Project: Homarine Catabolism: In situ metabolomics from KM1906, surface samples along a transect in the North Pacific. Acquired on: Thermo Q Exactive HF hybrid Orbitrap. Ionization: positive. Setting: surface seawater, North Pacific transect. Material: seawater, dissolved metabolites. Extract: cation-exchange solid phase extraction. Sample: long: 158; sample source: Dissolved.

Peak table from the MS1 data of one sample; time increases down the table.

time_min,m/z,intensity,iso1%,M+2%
15.35,660.817,1.5e4,-,-
15.37,356.280,1.8e4,-,-
15.37,174.113,1.6e4,-,-
15.37,115.076,1.6e4,-,-
15.43,170.154,1.9e4,-,-
15.48,456.883,2.7e4,-,-
15.48,179.064,1.9e4,-,-
15.49,77.039,3.1e4,-,-
15.51,124.041,1.8e4,-,-
15.53,166.087,1.5e4,-,-
15.54,125.108,1.4e4,-,-
15.57,162.985,1.5e4,-,-
15.59,354.051,1.7e4,-,-
15.60,457.880,2.9e4,-,-
15.60,416.374,1.6e4,-,-
15.60,412.890,1.5e4,-,-
15.62,600.850,2.3e4,46,-
15.64,148.112,2.1e4,-,-
15.64,213.078,1.8e4,-,-
15.64,158.068,1.7e4,-,-
15.65,96.056,6.0e4,-,-
15.65,85.052,4.6e4,-,-
15.65,120.056,4.3e4,-,-
15.65,69.045,3.5e4,-,-
15.65,137.057,3.3e4,-,-
15.65,106.066,2.9e4,-,-
15.65,107.061,2.4e4,-,-
15.65,113.046,2.4e4,-,-
15.65,144.081,2.2e4,-,-
15.65,71.050,2.0e4,-,-
15.65,381.881,1.9e4,-,-
15.65,135.067,1.8e4,-,-
15.65,369.135,1.8e4,-,-
15.65,108.056,1.7e4,-,-
15.65,120.081,1.5e4,-,-
15.67,96.045,6.8e4,-,-
15.67,123.056,3.3e4,-,-
15.67,479.864,2.7e4,-,-
15.67,86.097,2.6e4,-,-
15.67,105.070,2.2e4,-,-
15.68,77.039,3.3e4,-,-
15.68,178.123,1.7e4,-,-
15.70,382.877,6.8e4,-,-
15.70,500.891,2.8e4,-,-
15.70,70.041,2.2e4,-,-
15.70,303.903,1.6e4,-,-
15.70,423.870,1.6e4,-,-
15.70,151.097,1.6e4,-,-
15.70,121.102,1.5e4,-,-
15.70,191.128,1.5e4,-,-
15.70,170.118,1.5e4,-,-
15.71,136.076,1.7e4,-,-
15.71,108.045,1.6e4,-,-
15.71,242.907,1.5e4,-,-
15.73,393.958,2.6e4,-,-
15.73,84.081,1.6e4,-,-
15.73,156.077,1.5e4,-,-
15.74,130.061,1.7e4,-,-
15.74,499.894,1.5e4,-,-
15.76,166.065,1.7e4,-,-
15.76,202.144,1.5e4,-,-
15.78,469.939,5.8e4,-,-
15.78,73.040,2.0e4,-,-
15.78,274.894,1.7e4,-,-
15.78,126.092,1.6e4,-,-
15.79,476.892,1.9e4,-,-
15.79,153.077,1.9e4,-,-
15.79,189.114,1.5e4,-,-
15.81,596.879,2.6e4,-,-
15.81,577.871,1.8e4,-,-
15.81,101.035,1.5e4,-,-
15.82,127.087,1.8e4,-,-
15.82,112.087,1.6e4,-,-
15.84,210.197,1.5e4,-,-
15.85,77.039,3.5e4,-,-
15.85,441.904,1.5e4,-,-
15.87,116.071,4.3e4,-,-
15.87,334.090,1.9e4,-,-
15.87,470.939,1.8e4,-,-
15.89,420.332,1.6e4,-,-
15.89,183.102,1.6e4,-,-
15.90,115.051,1.7e4,-,-
15.90,72.045,1.7e4,-,-
15.90,123.081,1.5e4,-,-
15.90,93.070,1.5e4,-,-
15.92,506.853,1.9e4,-,-
15.92,656.846,1.9e4,-,-
15.92,573.913,1.5e4,-,-
15.93,513.946,1.9e4,-,-
15.93,229.200,1.7e4,-,-
15.95,373.950,2.2e4,-,-
15.95,357.973,1.8e4,-,-
15.98,124.041,1.8e4,-,-
15.98,384.403,1.6e4,-,-
15.99,578.868,2.4e4,-,-
15.99,171.102,1.9e4,-,-
15.99,185.117,1.6e4,-,-
16.01,392.961,3.7e4,-,-
16.01,211.097,2.2e4,-,-
16.01,166.050,1.6e4,-,-
